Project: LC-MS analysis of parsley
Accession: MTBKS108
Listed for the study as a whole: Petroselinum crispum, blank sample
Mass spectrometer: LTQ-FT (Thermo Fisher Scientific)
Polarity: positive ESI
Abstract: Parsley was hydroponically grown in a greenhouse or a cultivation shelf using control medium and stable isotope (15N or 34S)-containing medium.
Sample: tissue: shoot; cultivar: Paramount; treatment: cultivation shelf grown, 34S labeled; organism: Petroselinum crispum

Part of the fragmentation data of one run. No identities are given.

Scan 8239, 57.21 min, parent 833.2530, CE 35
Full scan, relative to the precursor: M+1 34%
271.089, 700
433.214, 69
519.134, 1000
520.201, 37
585.324, 70

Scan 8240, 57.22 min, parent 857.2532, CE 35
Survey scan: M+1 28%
271.056, 701
313.083, 41
321.162, 42
519.166, 472
573.309, 55
591.247, 162
609.273, 46
771.276, 45
803.243, 46
813.228, 78
821.246, 108
839.177, 1000

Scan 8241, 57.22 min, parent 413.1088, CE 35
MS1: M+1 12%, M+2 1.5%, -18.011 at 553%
149.110, 36
245.247, 83
309.296, 41
311.283, 61
330.942, 38
346.045, 76
367.167, 85
370.223, 59
371.406, 87
383.192, 36
384.868, 48
394.325, 448
395.117, 1000
398.331, 37

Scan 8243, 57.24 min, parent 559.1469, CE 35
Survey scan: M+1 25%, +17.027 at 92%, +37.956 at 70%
366.782, 319
395.135, 463
411.193, 174
473.156, 324
474.121, 202
494.350, 196
495.334, 274
497.475, 177
499.341, 258
515.305, 592
540.274, 1000
541.365, 972
549.553, 218
550.369, 174

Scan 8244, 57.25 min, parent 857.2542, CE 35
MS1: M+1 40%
271.052, 680
313.227, 32
321.208, 36
519.201, 404
555.278, 35
569.377, 32
573.144, 54
591.292, 126
609.360, 49
771.222, 42
803.192, 58
813.315, 74
821.281, 130
839.204, 1000

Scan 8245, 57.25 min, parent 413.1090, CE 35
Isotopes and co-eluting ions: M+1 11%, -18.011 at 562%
233.134, 95
241.134, 74
329.356, 72
340.019, 90
343.682, 61
366.197, 98
367.336, 76
371.069, 142
376.463, 53
377.300, 108
385.380, 120
394.396, 388
395.264, 1000
404.835, 69

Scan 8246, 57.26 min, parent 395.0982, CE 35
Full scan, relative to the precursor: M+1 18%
119.011, 42
126.979, 31
146.920, 1000
147.931, 322
165.017, 34
291.121, 76
292.128, 61
377.129, 110
378.138, 96

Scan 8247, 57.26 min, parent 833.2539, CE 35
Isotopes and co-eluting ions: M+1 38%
271.072, 615
272.146, 69
433.073, 59
519.130, 1000
520.163, 149
585.259, 79
815.184, 31

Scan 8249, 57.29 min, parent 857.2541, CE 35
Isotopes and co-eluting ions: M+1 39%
271.115, 741
313.208, 33
321.146, 37
367.109, 44
501.161, 35
519.142, 521
573.239, 85
591.267, 154
609.251, 77
771.248, 45
803.341, 57
813.320, 78
821.291, 117
839.184, 1000

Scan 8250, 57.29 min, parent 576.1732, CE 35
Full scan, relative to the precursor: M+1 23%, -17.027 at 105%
359.113, 42
395.094, 1000
434.225, 30
557.270, 131
558.347, 282

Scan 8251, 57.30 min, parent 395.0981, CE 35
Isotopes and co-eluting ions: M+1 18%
118.997, 47
146.934, 1000
147.896, 365
164.980, 41
291.149, 81
292.164, 61
377.243, 81
378.143, 113

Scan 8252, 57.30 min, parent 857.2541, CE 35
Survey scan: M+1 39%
271.084, 757
272.096, 84
519.182, 491
520.165, 86
569.243, 37
573.314, 46
591.234, 166
592.253, 37
609.200, 47
803.355, 46
813.211, 60
821.209, 127
839.166, 1000
840.280, 321

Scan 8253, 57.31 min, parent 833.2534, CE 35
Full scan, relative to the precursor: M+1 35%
271.062, 736
272.184, 47
433.183, 46
519.151, 1000
520.244, 108
585.252, 90
815.294, 33

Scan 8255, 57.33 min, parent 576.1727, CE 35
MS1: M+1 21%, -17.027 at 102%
254.994, 39
359.033, 47
395.061, 1000
440.367, 42
447.243, 82
465.237, 45
493.825, 33
532.421, 46
534.390, 39
553.253, 31
557.601, 130
558.519, 264
561.262, 38

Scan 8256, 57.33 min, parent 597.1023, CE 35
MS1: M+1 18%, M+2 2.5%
223.136, 453
301.142, 79
302.170, 104
389.105, 127
404.261, 96
432.487, 67
433.174, 1000
444.162, 52
451.137, 50
463.926, 60
511.131, 142
553.249, 818
578.448, 75
579.337, 137

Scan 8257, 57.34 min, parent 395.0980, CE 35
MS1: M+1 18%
118.997, 51
126.954, 38
146.933, 1000
147.974, 292
165.050, 40
291.055, 102
292.108, 55
377.160, 120
378.243, 112

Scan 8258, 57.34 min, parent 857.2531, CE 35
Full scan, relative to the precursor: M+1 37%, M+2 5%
271.060, 940
272.168, 96
321.208, 40
519.153, 501
520.245, 91
569.306, 41
573.234, 53
591.173, 159
609.270, 49
771.151, 55
813.250, 81
821.264, 128
839.218, 1000
840.248, 371

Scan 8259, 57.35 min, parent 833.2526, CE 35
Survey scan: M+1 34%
271.066, 708
272.035, 59
433.249, 40
519.122, 1000
520.250, 132
585.241, 139
815.355, 31

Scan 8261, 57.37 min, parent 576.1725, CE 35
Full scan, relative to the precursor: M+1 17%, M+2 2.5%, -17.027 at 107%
273.081, 33
359.012, 33
395.137, 1000
445.215, 43
557.460, 144
558.492, 252

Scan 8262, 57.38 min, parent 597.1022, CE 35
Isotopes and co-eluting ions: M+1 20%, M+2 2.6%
223.185, 128
301.032, 69
302.111, 78
389.208, 123
404.287, 146
433.122, 1000
464.132, 47
511.208, 57
552.661, 110
553.283, 671
578.513, 92
579.398, 138
580.246, 40
587.479, 55

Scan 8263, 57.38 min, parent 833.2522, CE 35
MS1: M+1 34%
271.042, 842
272.151, 186
313.175, 30
433.201, 64
475.192, 30
519.126, 1000
520.102, 412
521.125, 64
586.469, 76
587.375, 67
816.274, 81
817.274, 55

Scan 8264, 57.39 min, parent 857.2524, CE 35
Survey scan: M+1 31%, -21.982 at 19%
271.121, 927
272.132, 126
321.147, 45
501.119, 51
519.148, 738
520.179, 128
573.240, 59
591.218, 151
609.358, 61
771.078, 55
813.325, 101
821.245, 128
839.211, 1000
840.203, 435

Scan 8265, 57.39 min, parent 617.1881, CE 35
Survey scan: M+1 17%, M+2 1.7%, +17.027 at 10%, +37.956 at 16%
315.246, 49
527.125, 84
550.409, 84
555.404, 131
571.456, 119
573.295, 201
580.716, 66
581.508, 102
585.742, 48
589.498, 135
598.440, 376
599.352, 1000
600.358, 60
608.138, 86

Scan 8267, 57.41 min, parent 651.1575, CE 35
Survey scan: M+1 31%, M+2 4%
271.082, 1000
272.090, 218
433.083, 47
475.120, 36
519.167, 651
520.218, 209
522.210, 43
565.122, 68

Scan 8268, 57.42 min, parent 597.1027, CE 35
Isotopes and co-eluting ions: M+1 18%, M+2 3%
223.227, 84
301.114, 57
302.139, 94
303.186, 41
389.053, 102
404.397, 118
433.132, 1000
444.364, 32
451.155, 38
511.154, 139
553.219, 558
578.502, 100
579.252, 124

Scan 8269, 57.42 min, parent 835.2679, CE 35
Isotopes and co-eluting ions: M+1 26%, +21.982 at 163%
271.106, 769
272.096, 181
433.207, 81
519.182, 1000
520.115, 342
521.241, 35
586.383, 53
587.344, 67
816.305, 42
817.397, 37

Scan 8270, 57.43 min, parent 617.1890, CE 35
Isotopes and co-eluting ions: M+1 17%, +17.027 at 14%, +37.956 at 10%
305.282, 161
453.534, 69
464.706, 116
476.503, 111
527.454, 77
551.002, 71
554.588, 119
571.263, 121
572.740, 280
573.402, 232
584.860, 103
588.879, 103
598.471, 529
599.345, 1000

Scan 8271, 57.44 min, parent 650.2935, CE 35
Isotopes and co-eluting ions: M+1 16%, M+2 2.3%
293.263, 40
319.259, 43
375.180, 102
446.057, 62
503.453, 95
521.209, 1000
575.427, 262
614.347, 33
631.388, 65
632.460, 151

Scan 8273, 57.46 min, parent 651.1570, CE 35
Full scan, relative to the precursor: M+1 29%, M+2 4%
271.112, 1000
272.104, 207
433.190, 42
475.149, 31
519.177, 627
520.179, 246
522.313, 44
565.118, 62
566.200, 32

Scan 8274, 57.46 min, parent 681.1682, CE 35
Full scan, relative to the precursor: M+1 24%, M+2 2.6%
286.134, 96
301.054, 1000
463.151, 52
505.284, 53
549.158, 562
595.087, 76
